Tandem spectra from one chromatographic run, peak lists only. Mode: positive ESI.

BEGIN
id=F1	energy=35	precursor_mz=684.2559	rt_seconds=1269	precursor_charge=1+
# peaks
	353.9046 <34>
	522.7545 <100>
	558.8554 <52>
	576.7335 <50>
	586.2679 <65>
END

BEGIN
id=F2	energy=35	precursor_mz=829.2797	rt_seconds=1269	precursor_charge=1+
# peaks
	463.9134 <36>
	488.1894 <63>
	811.8611 <100>
END

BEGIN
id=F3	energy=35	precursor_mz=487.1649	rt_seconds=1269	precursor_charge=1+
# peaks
	145.1411 <4>
	162.8929 <11>
	216.8592 <2>
	252.9164 <8>
	268.2677 <3>
	288.9869 <8>
	325.0376 <100>
	343.2628 <10>
	395.7295 <5>
	397.1418 <7>
	426.9510 <8>
	451.1815 <5>
	468.8938 <26>
	478.8726 <24>
	480.8109 <14>
END

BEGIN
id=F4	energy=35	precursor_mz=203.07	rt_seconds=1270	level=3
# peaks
	142.8992 <100>
END

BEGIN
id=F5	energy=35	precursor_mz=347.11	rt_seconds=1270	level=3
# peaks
	185.0811 <41>
	203.1508 <40>
	215.4350 <12>
	281.4259 <6>
	301.2258 <12>
	303.1653 <34>
	317.2242 <100>
	319.0604 <15>
	328.7247 <22>
	329.3429 <31>
END

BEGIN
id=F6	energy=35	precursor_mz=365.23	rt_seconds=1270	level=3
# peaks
	203.1025 <84>
	244.9955 <6>
	275.0933 <5>
	305.0694 <100>
	329.2961 <6>
	334.5689 <6>
	347.2301 <67>
END

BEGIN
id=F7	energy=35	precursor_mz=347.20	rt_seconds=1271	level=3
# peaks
	184.9832 <100>
	245.2592 <18>
	270.0552 <37>
	300.1953 <16>
	329.0601 <52>
END

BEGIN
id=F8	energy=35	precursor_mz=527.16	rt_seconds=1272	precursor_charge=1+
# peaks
	185.0500 <2>
	305.2587 <3>
	347.1895 <59>
	348.1242 <4>
	365.1442 <100>
	366.3021 <7>
	398.1654 <2>
	407.2722 <3>
	428.1710 <3>
	467.3304 <55>
	509.1721 <12>
END

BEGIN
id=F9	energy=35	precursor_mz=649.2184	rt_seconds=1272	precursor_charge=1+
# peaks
	306.9170 <16>
	320.2033 <30>
	324.8310 <100>
	347.9138 <16>
	396.8702 <45>
	487.1313 <35>
	529.2772 <24>
	553.0894 <14>
	558.9512 <27>
	574.4570 <36>
	577.0579 <13>
	591.5187 <94>
	612.4761 <35>
	613.3167 <28>
END

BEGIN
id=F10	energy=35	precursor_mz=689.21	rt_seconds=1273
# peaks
	347.1929 <22>
	365.2110 <30>
	366.2310 <3>
	467.3624 <5>
	509.3008 <69>
	527.2602 <100>
	528.3469 <6>
	569.3987 <3>
	629.2742 <53>
	630.3896 <8>
	671.3513 <10>
END

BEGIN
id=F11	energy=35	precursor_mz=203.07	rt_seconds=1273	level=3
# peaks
	99.5388 <74>
	112.8087 <100>
END

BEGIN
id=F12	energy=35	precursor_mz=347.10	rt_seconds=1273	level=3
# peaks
	184.8828 <25>
	190.1100 <6>
	203.1282 <20>
	272.0246 <6>
	272.9662 <6>
	281.3172 <7>
	285.1052 <5>
	286.6716 <6>
	302.3977 <17>
	317.0842 <35>
	329.3169 <100>
END

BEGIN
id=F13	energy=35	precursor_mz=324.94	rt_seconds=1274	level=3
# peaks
	83.3987 <68>
	162.8648 <10>
	271.0706 <44>
	288.9130 <100>
END

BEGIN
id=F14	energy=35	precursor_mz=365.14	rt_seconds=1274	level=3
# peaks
	203.0781 <100>
	245.2338 <24>
	305.1851 <42>
	347.2601 <48>
END

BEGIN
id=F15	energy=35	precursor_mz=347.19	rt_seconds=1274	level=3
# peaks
	185.0963 <100>
	249.8522 <26>
END

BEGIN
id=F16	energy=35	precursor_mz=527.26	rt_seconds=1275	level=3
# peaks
	186.1128 <4>
	203.1847 <9>
	305.3063 <31>
	328.4059 <3>
	347.1848 <47>
	348.1036 <18>
	365.2380 <100>
	366.2157 <5>
	390.8403 <5>
	407.3000 <27>
	467.5558 <4>
END

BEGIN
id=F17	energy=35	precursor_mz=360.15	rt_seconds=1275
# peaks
	181.1545 <2>
	198.1847 <5>
	324.7848 <100>
	342.2068 <15>
	342.9184 <10>
END

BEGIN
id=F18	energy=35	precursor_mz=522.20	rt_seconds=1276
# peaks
	288.7865 <4>
	324.9949 <53>
	342.2557 <2>
	342.9112 <4>
	374.9888 <6>
	393.1127 <7>
	441.0005 <2>
	470.2077 <3>
	476.0532 <2>
	486.7566 <100>
	503.2999 <10>
	511.0776 <6>
END

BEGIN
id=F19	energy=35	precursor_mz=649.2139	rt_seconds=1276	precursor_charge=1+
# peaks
	365.4101 <100>
END

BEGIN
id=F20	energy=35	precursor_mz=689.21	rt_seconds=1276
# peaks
	347.0373 <17>
	364.7333 <3>
	365.3340 <20>
	467.2978 <11>
	509.2234 <68>
	510.1652 <6>
	527.2430 <100>
	528.1960 <5>
	569.4108 <4>
	629.3620 <47>
	670.9005 <3>
	671.5328 <9>
END

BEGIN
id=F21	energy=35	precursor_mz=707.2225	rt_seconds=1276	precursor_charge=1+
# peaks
	342.3927 <4>
	365.2264 <100>
	397.0905 <6>
	516.9227 <4>
	560.0235 <3>
	608.8212 <7>
	619.1563 <5>
	669.1902 <4>
	670.7989 <4>
	688.5057 <3>
END

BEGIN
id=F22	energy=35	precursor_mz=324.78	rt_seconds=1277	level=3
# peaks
	144.6948 <29>
	162.9160 <100>
	241.1481 <18>
	271.0734 <26>
	289.0403 <52>
END

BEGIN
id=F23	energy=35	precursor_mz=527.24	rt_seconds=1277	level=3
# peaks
	346.9559 <45>
	365.1352 <100>
	467.3782 <58>
	509.3500 <17>
END

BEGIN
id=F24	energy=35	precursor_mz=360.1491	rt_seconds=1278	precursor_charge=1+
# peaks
	288.9344 <3>
	325.0620 <100>
	342.0000 <12>
	342.9690 <12>
END

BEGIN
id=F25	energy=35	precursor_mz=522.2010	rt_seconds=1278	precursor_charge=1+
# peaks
	211.1521 <4>
	282.1879 <3>
	311.1449 <4>
	325.0044 <73>
	330.8995 <5>
	342.0756 <6>
	342.9609 <12>
	360.0244 <5>
	375.2996 <3>
	385.8581 <2>
	451.3271 <2>
	467.9261 <3>
	476.3651 <2>
	484.8038 <4>
	486.1680 <38>
	486.8965 <100>
	492.8568 <9>
	502.8012 <4>
	504.2830 <75>
	504.9459 <62>
	512.5449 <5>
END

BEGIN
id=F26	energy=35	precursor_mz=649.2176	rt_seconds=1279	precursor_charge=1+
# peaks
	325.0579 <69>
	346.8361 <20>
	401.8697 <80>
	485.0693 <39>
	529.4220 <100>
END

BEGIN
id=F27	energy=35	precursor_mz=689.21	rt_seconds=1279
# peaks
	304.7238 <3>
	347.2346 <19>
	348.0822 <3>
	365.1597 <27>
	428.4242 <4>
	509.3152 <100>
	510.1724 <7>
	527.2780 <92>
	528.2772 <3>
	569.3019 <7>
	629.3028 <43>
	630.3956 <8>
	671.1317 <6>
	672.2542 <6>
END

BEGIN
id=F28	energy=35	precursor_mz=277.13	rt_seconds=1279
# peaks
	109.9954 <12>
	137.9236 <2>
	156.0891 <10>
	192.0026 <7>
	209.9867 <2>
	215.2086 <8>
	231.0908 <87>
	235.2020 <8>
	259.0541 <100>
END

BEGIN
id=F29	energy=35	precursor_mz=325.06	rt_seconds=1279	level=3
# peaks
	108.7918 <10>
	163.0421 <100>
	271.1861 <13>
	288.9453 <32>
END

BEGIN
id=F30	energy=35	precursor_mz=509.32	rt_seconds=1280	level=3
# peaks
	185.2405 <5>
	329.1578 <4>
	347.0816 <100>
	348.1083 <3>
END

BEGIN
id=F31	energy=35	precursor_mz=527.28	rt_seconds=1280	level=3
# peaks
	166.0764 <20>
	186.0965 <10>
	203.0719 <5>
	305.1262 <32>
	347.2640 <63>
	365.2158 <74>
	366.3453 <13>
	467.3192 <100>
	468.1297 <3>
	509.2021 <14>
	510.2491 <8>
END

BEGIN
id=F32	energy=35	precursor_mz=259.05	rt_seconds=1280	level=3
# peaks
	192.0786 <13>
	215.1029 <46>
	231.0693 <100>
END

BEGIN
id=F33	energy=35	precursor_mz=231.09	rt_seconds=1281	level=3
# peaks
	149.2175 <4>
	160.0869 <39>
	171.9504 <5>
	186.2419 <3>
	187.0012 <5>
	213.1641 <100>
	214.1481 <92>
END

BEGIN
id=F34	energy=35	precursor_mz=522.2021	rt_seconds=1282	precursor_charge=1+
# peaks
	288.8521 <2>
	324.9599 <45>
	342.3195 <8>
	360.1562 <3>
	375.0070 <2>
	390.9738 <4>
	393.0813 <8>
	486.6915 <100>
	501.3622 <3>
	504.6812 <56>
	512.3211 <2>
END

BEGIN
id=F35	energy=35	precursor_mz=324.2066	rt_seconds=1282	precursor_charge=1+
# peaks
	212.1834 <3>
	268.1520 <100>
END

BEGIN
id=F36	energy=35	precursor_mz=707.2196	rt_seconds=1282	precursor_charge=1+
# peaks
	365.2799 <100>
	527.1332 <3>
	534.1867 <4>
	563.1656 <4>
	582.2250 <3>
	647.0434 <4>
	660.8044 <3>
END

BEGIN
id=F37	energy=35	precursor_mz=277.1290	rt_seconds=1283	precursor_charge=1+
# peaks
	109.9669 <11>
	137.8568 <4>
	156.0062 <8>
	192.0441 <8>
	210.2251 <3>
	215.1508 <9>
	231.1400 <89>
	235.1930 <9>
	259.1206 <100>
END

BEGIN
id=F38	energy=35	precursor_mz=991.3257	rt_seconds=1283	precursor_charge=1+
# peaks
	788.8014 <100>
END

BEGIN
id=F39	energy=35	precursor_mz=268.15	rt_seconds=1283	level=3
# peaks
	212.0683 <100>
	252.2165 <7>
END

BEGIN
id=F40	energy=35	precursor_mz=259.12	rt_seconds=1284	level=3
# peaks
	192.0932 <17>
	215.0953 <66>
	231.1829 <100>
	241.0598 <3>
END

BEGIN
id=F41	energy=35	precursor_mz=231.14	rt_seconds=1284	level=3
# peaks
	149.1524 <3>
	160.0381 <36>
	172.1296 <7>
	186.1769 <5>
	213.0467 <100>
	214.0889 <93>
END

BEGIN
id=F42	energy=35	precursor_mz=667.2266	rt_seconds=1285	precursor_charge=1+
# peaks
	325.1259 <22>
	399.3475 <22>
	428.3760 <14>
	486.7258 <33>
	501.5185 <9>
	510.1120 <3>
	530.9368 <11>
	594.9825 <73>
	608.2751 <7>
	648.6530 <100>
	650.2574 <100>
	659.5621 <32>
END

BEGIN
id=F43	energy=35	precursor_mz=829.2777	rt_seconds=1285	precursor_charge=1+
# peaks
	324.7259 <24>
	486.2964 <21>
	487.2713 <17>
	641.2155 <13>
	642.6573 <11>
	667.2983 <17>
	676.3043 <38>
	811.0589 <25>
	811.7747 <16>
	818.1047 <100>
END

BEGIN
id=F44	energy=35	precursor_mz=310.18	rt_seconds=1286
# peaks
	116.0278 <4>
	125.9077 <12>
	167.0206 <2>
	195.0390 <59>
	213.1383 <100>
	292.1092 <9>
END

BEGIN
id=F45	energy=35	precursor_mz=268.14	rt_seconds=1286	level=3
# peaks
	212.0517 <100>
	252.1526 <7>
END

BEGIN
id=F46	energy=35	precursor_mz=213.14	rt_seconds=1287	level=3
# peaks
	69.9394 <19>
	116.0670 <100>
END

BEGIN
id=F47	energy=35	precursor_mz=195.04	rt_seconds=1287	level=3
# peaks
	124.9543 <5>
	125.8914 <100>
	149.1740 <13>
	166.8437 <21>
END

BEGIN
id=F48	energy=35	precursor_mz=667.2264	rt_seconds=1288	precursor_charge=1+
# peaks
	325.0341 <69>
	450.6383 <100>
END

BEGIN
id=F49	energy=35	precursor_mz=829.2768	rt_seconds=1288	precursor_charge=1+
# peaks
	486.8870 <73>
	504.8820 <61>
	598.5530 <100>
	648.7203 <81>
	673.2542 <64>
END

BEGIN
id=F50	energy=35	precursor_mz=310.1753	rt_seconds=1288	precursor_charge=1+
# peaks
	97.9451 <3>
	115.9045 <7>
	125.9096 <21>
	194.9649 <54>
	213.0667 <100>
	268.8962 <3>
	292.3168 <5>
END

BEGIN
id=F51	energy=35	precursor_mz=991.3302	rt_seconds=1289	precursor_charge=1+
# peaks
	365.2303 <39>
	395.2307 <29>
	648.7941 <51>
	767.3715 <35>
	788.3333 <22>
	926.9485 <100>
END

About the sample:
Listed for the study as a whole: food metagenome, blank sample
Acquired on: LTQ-FT (Thermo Fisher Scientific)
Sample: food: Pork sausage Vienna; organism: food metagenome
Project: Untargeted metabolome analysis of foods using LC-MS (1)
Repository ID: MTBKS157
